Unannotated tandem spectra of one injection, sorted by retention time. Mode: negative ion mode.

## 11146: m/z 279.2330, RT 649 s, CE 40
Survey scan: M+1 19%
m/z,Relative
79.876,1
141.986,1
190.993,1
214.259,2
218.990,1
238.996,1
259.003,1
279.233,100

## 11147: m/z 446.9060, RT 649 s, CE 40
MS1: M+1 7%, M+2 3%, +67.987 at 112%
m/z,Relative
118.966,4
146.960,46
174.956,100
242.943,45
300.999,12
310.935,8

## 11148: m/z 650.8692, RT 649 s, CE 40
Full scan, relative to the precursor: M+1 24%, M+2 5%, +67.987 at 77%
m/z,Relative
113.881,28
301.008,100
313.097,34
528.241,37

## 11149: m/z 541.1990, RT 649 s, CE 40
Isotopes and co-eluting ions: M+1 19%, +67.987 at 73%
m/z,Relative
85.895,7
112.985,100
114.842,10
180.973,11
266.729,7
269.249,40
299.064,7
300.999,26
337.236,68
405.230,12
424.374,7
426.523,8
473.288,11

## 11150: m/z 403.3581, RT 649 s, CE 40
m/z,Relative
81.034,2
100.933,5
112.985,4
115.919,15
130.943,21
155.095,2
198.931,6
272.230,3
300.968,7
301.012,8
361.349,6
403.360,100

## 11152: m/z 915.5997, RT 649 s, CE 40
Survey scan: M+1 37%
m/z,Relative
270.338,26
300.971,100
301.014,80
710.128,47
775.509,27

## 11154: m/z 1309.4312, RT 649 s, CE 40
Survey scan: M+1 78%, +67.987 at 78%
m/z,Relative
221.753,30
300.884,15
300.934,27
300.992,100
301.052,27
301.115,16
698.063,16
714.391,15
821.198,16
827.428,15
1124.187,17

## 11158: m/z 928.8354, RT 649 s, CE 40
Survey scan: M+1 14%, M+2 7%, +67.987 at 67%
m/z,Relative
120.970,12
140.083,11
239.826,12
300.980,100
425.464,12
616.678,11
710.899,22
711.032,19
834.758,15
921.903,12

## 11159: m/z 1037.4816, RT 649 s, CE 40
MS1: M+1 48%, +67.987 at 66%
m/z,Relative
216.888,20
255.236,29
279.235,24
300.975,100
301.016,40
503.247,22
509.926,25
710.239,48
833.532,79

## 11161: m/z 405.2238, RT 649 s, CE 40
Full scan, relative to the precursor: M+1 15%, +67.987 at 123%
m/z,Relative
63.926,13
84.973,15
94.980,13
112.985,91
132.980,15
269.250,99
300.991,96
337.237,100

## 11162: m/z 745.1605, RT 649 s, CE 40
m/z,Relative
78.958,15
80.991,3
117.909,3
152.995,20
255.187,3
255.233,97
279.233,100
281.252,6
300.990,7
419.093,3
715.892,4

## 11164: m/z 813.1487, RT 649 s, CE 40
m/z,Relative
73.890,23
179.175,19
300.964,32
301.006,100
710.223,38

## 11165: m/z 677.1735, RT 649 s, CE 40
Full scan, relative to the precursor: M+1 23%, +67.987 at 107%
m/z,Relative
50.050,32
112.985,46
180.977,34
221.754,57
242.022,33
300.947,38
301.000,100
356.901,34
403.371,36
553.383,33

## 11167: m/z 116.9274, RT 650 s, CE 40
m/z,Relative
50.551,14
53.387,17
59.392,15
62.414,18
93.651,15
99.926,25
116.929,100

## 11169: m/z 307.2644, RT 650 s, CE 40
m/z,Relative
84.090,1
86.877,1
102.956,64
112.984,8
170.943,6
212.889,1
222.761,1
238.935,3
266.988,1
286.998,1
300.979,3
307.264,100

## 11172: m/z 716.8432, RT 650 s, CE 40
m/z,Relative
78.958,34
152.995,38
255.233,100
300.984,46
352.714,7
495.103,7
586.534,7
630.521,7
711.269,9

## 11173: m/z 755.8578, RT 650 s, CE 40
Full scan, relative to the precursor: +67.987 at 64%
m/z,Relative
69.970,7
147.075,7
152.094,8
214.927,100
300.978,28

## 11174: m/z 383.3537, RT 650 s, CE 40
m/z,Relative
110.975,100
150.955,5
178.949,10
178.965,40
252.804,5
275.001,5
300.981,13
302.991,5
322.239,5
339.331,8
383.357,85

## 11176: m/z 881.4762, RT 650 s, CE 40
m/z,Relative
221.757,42
300.983,100
389.469,25
540.096,25
632.847,21

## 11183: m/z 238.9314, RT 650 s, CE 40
m/z,Relative
74.989,6
91.021,7
93.001,2
102.956,50
112.985,5
149.010,3
170.945,1
190.994,1
206.999,3
218.990,1
222.992,4
223.004,3
223.028,100

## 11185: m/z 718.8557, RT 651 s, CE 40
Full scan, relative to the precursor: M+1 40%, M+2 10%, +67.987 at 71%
m/z,Relative
78.958,37
82.094,25
205.021,24
219.280,27
300.981,100
449.960,27
453.517,25
641.463,30
646.949,27

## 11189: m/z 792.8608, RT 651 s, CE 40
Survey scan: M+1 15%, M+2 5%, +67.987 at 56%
m/z,Relative
112.985,36
159.143,11
159.163,14
300.983,100
334.993,15
350.987,13
709.461,26

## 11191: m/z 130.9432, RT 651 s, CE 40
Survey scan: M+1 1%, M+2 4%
m/z,Relative
62.389,100
66.538,65
73.290,58
95.253,73
111.199,57
126.282,65

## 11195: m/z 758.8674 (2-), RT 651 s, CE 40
m/z,Relative
112.984,16
184.731,16
196.124,15
300.993,100
315.576,16
710.323,25

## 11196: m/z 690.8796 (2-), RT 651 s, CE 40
m/z,Relative
191.013,10
215.008,31
215.034,100
300.972,21
301.011,20
366.381,9
864.742,11
877.047,10
1267.543,11

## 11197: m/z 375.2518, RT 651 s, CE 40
m/z,Relative
79.954,2
99.006,2
102.956,100
112.984,19
170.944,12
179.891,2
180.975,3
238.932,22
300.986,22
307.264,71
375.252,57

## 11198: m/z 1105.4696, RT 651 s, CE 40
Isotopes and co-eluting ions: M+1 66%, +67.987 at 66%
m/z,Relative
79.892,26
221.756,40
300.965,53
301.023,100
833.522,54

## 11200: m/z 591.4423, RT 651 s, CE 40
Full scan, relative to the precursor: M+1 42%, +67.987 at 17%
m/z,Relative
105.033,4
112.985,12
114.990,3
133.029,32
160.017,3
175.041,2
177.019,4
180.975,3
213.820,17
248.962,5
250.969,4
300.999,4
576.419,21
591.443,100

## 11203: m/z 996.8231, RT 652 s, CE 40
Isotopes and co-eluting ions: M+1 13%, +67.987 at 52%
m/z,Relative
215.186,100
249.210,7
251.776,7
300.984,27
301.017,7
346.105,8
431.791,8
673.252,9
691.595,9
751.765,8
850.204,8

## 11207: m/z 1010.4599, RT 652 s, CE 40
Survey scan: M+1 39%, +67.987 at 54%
m/z,Relative
167.147,13
216.039,12
300.994,100
569.615,13
710.003,36
856.079,18
963.503,15

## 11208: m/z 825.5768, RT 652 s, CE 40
m/z,Relative
159.182,20
161.140,18
183.892,19
279.237,37
300.974,100
301.016,52
440.695,21
710.023,48

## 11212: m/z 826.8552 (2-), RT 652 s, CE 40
m/z,Relative
115.813,10
152.871,10
235.622,12
279.233,59
281.248,18
300.962,24
301.003,75
492.366,12
709.847,26
766.537,100
1596.679,13

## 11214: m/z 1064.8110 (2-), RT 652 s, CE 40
m/z,Relative
204.398,17
205.158,55
221.118,59
222.121,24
300.982,100
301.022,30
333.170,24
632.696,22
710.780,24
1084.744,19
1325.182,21
1337.746,21
1592.980,20

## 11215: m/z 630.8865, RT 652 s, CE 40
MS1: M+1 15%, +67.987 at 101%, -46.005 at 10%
m/z,Relative
84.034,10
177.092,11
190.954,11
301.001,100
413.094,12
421.320,11

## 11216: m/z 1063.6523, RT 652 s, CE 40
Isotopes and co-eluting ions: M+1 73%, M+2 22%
m/z,Relative
83.013,15
205.161,18
221.121,21
222.186,18
300.974,65
301.016,34
709.819,21
709.953,26
782.869,14
1063.644,100

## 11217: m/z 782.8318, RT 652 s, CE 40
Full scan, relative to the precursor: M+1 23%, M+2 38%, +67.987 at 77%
m/z,Relative
54.900,16
66.065,14
300.965,29
301.007,100
317.383,16
710.161,32

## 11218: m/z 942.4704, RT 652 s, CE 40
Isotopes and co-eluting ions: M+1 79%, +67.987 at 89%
m/z,Relative
176.791,8
214.169,100
241.172,7
254.002,7
276.870,7
279.236,13
300.979,27
319.821,7
571.383,7
722.693,7
738.522,12
770.483,9

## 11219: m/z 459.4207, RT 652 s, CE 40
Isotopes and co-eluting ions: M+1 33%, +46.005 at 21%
m/z,Relative
51.046,5
112.985,6
152.997,6
215.948,36
255.236,14
300.996,12
323.223,7
459.421,100

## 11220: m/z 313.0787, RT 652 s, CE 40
m/z,Relative
74.990,24
91.021,100
93.001,9
176.963,5
215.918,13
215.957,13
221.749,11
267.274,12
292.986,6
297.049,6
300.994,8

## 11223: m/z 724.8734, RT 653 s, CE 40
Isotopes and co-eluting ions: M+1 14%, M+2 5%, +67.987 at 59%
m/z,Relative
64.997,11
112.986,34
300.995,100
316.950,16
551.848,11
710.576,26

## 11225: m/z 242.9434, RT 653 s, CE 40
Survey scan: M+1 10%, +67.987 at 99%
m/z,Relative
78.958,2
92.995,1
118.965,16
130.967,2
146.960,72
160.978,3
174.920,1
174.955,100
194.988,1
202.995,2
214.242,8
214.268,6
223.002,2

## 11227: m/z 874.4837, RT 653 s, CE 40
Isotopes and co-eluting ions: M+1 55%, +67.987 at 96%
m/z,Relative
279.236,20
301.000,100
710.452,38
845.071,23

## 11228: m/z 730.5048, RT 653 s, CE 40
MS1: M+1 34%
m/z,Relative
78.958,39
106.874,17
128.058,14
152.997,37
190.101,18
255.233,100
300.968,42
301.010,62
327.790,15
393.303,15
415.314,15
631.703,17
710.355,33

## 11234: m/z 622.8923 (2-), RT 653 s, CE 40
m/z,Relative
95.059,10
104.828,12
168.318,12
173.975,12
184.640,11
216.057,100
246.227,13
300.990,35
307.387,12
597.391,12

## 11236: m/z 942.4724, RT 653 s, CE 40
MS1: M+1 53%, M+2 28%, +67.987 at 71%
m/z,Relative
71.076,6
90.064,6
213.910,100
279.234,9
291.058,7
300.975,20
301.018,13
316.102,7
632.008,8
663.114,7
738.511,14

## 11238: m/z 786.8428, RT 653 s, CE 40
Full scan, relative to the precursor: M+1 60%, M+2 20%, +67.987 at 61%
m/z,Relative
174.155,33
300.975,100
319.666,34
339.257,43
639.693,40

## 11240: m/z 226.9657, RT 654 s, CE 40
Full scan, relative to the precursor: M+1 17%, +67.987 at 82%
m/z,Relative
70.998,5
86.993,7
92.995,6
102.988,12
114.989,14
130.983,76
140.996,6
142.993,11
158.978,100
159.008,6
162.999,9
178.994,12
181.073,9
206.989,11

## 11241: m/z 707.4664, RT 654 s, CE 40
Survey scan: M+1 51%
m/z,Relative
245.175,28
277.219,57
279.238,100
300.967,44
301.008,82
707.470,33

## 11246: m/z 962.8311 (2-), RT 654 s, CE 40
m/z,Relative
176.579,10
184.542,11
190.919,12
195.966,12
216.238,100
276.454,12
279.234,18
300.997,20
544.120,12
650.031,13
1068.251,12

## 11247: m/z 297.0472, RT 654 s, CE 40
m/z,Relative
63.966,5
69.992,6
92.928,22
102.956,7
132.981,14
149.009,51
160.977,20
180.992,7
228.990,14
264.984,27
276.993,14
281.017,10
297.047,100

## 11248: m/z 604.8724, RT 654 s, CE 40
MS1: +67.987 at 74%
m/z,Relative
62.510,27
62.513,21
63.403,15
97.580,14
109.683,13
199.279,14
300.992,100
318.687,14

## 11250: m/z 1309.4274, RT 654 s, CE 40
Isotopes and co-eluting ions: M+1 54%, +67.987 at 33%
m/z,Relative
125.832,20
147.924,17
216.273,100
294.319,20
300.970,36
301.007,37
1068.566,22

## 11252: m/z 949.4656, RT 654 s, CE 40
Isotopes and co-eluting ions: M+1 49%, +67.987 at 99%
m/z,Relative
159.190,16
300.983,100
305.290,19
711.397,24

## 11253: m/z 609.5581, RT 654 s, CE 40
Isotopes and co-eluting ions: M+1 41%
m/z,Relative
94.133,44
136.099,59
192.909,42
221.759,79
257.271,54
269.951,50
300.976,100
301.035,81

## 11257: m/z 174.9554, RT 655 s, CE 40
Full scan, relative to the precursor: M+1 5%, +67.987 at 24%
m/z,Relative
102.970,1
118.965,32
132.981,2
146.960,100
160.976,7
174.955,17

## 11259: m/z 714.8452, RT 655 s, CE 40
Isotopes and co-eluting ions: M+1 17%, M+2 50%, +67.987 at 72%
m/z,Relative
69.038,12
72.049,12
78.958,28
152.996,26
196.044,11
200.795,12
255.232,94
261.982,12
300.987,100
423.371,13
665.378,15
686.645,14
710.785,38

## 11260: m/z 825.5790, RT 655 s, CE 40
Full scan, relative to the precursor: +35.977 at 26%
m/z,Relative
69.058,12
185.881,14
279.236,16
300.986,100
710.833,40

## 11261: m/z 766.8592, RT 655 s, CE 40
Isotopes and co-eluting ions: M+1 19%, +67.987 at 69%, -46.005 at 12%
m/z,Relative
103.138,9
194.884,9
279.234,13
300.986,100
499.256,9
712.275,30

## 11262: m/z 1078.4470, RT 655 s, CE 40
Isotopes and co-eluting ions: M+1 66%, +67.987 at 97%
m/z,Relative
189.220,14
259.227,12
279.239,18
300.977,100
301.021,29
314.844,13
548.425,12
712.208,43

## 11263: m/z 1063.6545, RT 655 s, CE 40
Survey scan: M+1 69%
m/z,Relative
218.749,17
221.119,20
300.995,100

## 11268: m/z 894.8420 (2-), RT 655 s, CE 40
m/z,Relative
123.649,5
130.531,6
204.713,6
214.021,100
223.691,5
300.967,12
301.007,13
471.986,6
584.029,6
971.563,6

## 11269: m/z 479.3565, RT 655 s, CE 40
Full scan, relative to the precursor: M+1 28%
m/z,Relative
59.982,3
138.912,3
190.160,3
206.899,7
211.114,4
221.110,3
274.889,8
300.985,12
303.365,3
337.187,6
351.205,8
409.896,4
479.357,100

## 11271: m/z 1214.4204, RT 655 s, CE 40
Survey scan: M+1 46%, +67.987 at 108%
m/z,Relative
122.006,12
122.131,13
140.914,13
300.988,100
396.284,14
430.782,16
710.012,26
710.129,17

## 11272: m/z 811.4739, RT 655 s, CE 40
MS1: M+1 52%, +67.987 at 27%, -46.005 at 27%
m/z,Relative
94.987,11
95.901,11
110.121,11
300.993,100
710.070,32

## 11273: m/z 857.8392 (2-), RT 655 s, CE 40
m/z,Relative
152.995,16
223.001,7
241.012,28
259.022,2
279.233,100
279.269,2
280.238,1
297.037,2
301.002,6
315.048,2
415.225,4
577.282,5
595.292,2
710.098,2

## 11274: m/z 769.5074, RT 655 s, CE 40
m/z,Relative
59.013,17
118.019,16
279.236,49
300.977,100
337.420,21
397.302,17
710.088,27
710.209,28

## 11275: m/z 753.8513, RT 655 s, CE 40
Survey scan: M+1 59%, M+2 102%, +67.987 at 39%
m/z,Relative
130.060,24
221.755,50
238.775,23
300.987,100
384.411,21
484.328,24
738.891,28

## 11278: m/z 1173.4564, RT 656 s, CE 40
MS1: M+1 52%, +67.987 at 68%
m/z,Relative
169.803,11
172.996,11
214.752,100
214.779,32
300.983,36
630.322,10

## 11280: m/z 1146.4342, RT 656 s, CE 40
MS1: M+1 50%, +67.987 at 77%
m/z,Relative
279.236,13
300.984,100
492.581,8
542.216,10
713.150,30

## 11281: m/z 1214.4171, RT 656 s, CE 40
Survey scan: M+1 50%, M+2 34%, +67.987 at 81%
m/z,Relative
109.120,12
116.992,13
246.923,13
300.997,100
415.787,13
473.136,12
581.084,12
614.142,12
710.496,41

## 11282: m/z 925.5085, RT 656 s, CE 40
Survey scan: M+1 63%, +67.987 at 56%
m/z,Relative
72.891,15
300.987,100
358.034,15
710.289,18
710.405,18
784.007,15

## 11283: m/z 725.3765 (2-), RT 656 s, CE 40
m/z,Relative
111.104,10
112.984,100
152.995,10
180.971,11
248.959,30
300.971,30
301.012,21
316.947,47
384.935,18
452.924,17
710.521,17
919.502,10
1183.426,11
1242.527,10

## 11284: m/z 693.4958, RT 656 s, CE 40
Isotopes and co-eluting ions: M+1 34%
m/z,Relative
300.973,100
359.761,46
398.068,52
432.662,50

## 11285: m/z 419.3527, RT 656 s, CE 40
m/z,Relative
123.045,13
136.052,16
151.077,8
281.251,6
282.257,5
283.256,18
300.992,44
359.002,4
398.997,5
419.354,100

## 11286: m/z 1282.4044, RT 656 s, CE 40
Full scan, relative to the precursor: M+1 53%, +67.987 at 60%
m/z,Relative
102.973,28
112.983,28
190.981,34
221.754,58
221.786,29
300.957,87
301.017,100
448.285,30
551.722,29
714.196,40
1239.435,30

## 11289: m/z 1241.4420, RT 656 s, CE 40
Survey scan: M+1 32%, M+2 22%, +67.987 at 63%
m/z,Relative
244.241,31
267.136,32
300.965,60
301.004,100
499.031,28
885.049,28

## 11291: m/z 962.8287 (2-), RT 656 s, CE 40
m/z,Relative
159.404,13
197.642,17
266.037,16
279.232,22
300.961,31
301.004,100
710.294,41
1749.261,19

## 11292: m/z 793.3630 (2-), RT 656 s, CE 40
m/z,Relative
111.318,15
112.985,90
133.883,15
184.489,15
248.961,41
301.002,100
384.937,26
511.266,18
652.654,17
710.458,41

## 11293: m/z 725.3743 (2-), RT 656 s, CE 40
m/z,Relative
112.985,100
121.454,10
170.336,9
180.971,19
215.414,53
215.441,45
248.961,24
301.000,26
316.947,46
384.937,16
478.483,10
758.021,9
862.558,11

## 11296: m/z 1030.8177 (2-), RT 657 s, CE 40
m/z,Relative
148.333,26
191.124,25
300.971,100
301.015,62
395.635,26
709.884,34
710.012,54
1707.867,43

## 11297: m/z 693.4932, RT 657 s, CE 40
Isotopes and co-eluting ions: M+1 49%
m/z,Relative
79.895,41
221.748,100
300.977,84
301.037,64
324.730,48

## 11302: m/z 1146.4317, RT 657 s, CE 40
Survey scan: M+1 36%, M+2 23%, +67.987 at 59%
m/z,Relative
268.298,11
279.236,15
293.342,10
300.992,100
710.119,18
728.518,12
738.524,19

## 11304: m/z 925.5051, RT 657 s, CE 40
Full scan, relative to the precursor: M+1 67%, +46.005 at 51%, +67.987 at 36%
m/z,Relative
124.841,14
301.001,100
709.836,21
709.955,22

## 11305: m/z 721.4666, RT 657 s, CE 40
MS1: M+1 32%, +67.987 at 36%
m/z,Relative
74.023,13
78.958,28
80.017,14
152.997,26
255.237,26
300.973,100
301.017,51
484.437,16
528.150,16
711.659,45
721.476,25

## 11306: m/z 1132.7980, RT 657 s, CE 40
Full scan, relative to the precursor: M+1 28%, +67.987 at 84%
m/z,Relative
188.136,13
301.001,100
360.415,12
453.961,15
483.743,14
487.990,14
518.840,11
710.049,38
723.112,13
840.366,14
1039.763,12

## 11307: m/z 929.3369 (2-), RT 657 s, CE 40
m/z,Relative
130.140,11
156.185,12
162.492,11
228.801,13
301.001,100
433.525,11
599.359,11
710.577,27

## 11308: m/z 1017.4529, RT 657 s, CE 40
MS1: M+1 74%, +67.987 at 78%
m/z,Relative
100.989,27
137.165,27
181.889,28
221.741,68
279.236,37
300.971,100
301.025,48
377.258,32
695.203,34

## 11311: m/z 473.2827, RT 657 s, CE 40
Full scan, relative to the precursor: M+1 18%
m/z,Relative
94.086,2
155.853,2
191.817,2
205.159,12
223.925,2
300.967,5
301.010,8
374.667,2
457.256,3
473.283,100

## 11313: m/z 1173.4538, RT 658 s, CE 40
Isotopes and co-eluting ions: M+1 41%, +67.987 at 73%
m/z,Relative
151.041,12
300.986,100
710.561,30
710.691,15

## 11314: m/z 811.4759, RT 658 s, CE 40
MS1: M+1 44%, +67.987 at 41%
m/z,Relative
78.022,44
117.030,46
251.038,47
253.815,43
266.014,43
277.220,60
301.000,100

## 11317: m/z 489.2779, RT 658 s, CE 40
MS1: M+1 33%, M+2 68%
m/z,Relative
148.958,11
156.949,4
267.082,5
272.882,4
279.236,5
283.111,100
284.934,6
300.998,18

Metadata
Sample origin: Triticum aestivum
Acquired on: Thermo Q Exactive HF-X Orbitrap
Strain: Zhoumai 22
Material: grain
Extract: 80% methanol
Method: negative polarity, C18
Sample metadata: sample source: wheat grains; chromatography: Reversed phase; Thermo Hypersil GOLD C18 (100 x 2.1mm, 1.9um)
Project: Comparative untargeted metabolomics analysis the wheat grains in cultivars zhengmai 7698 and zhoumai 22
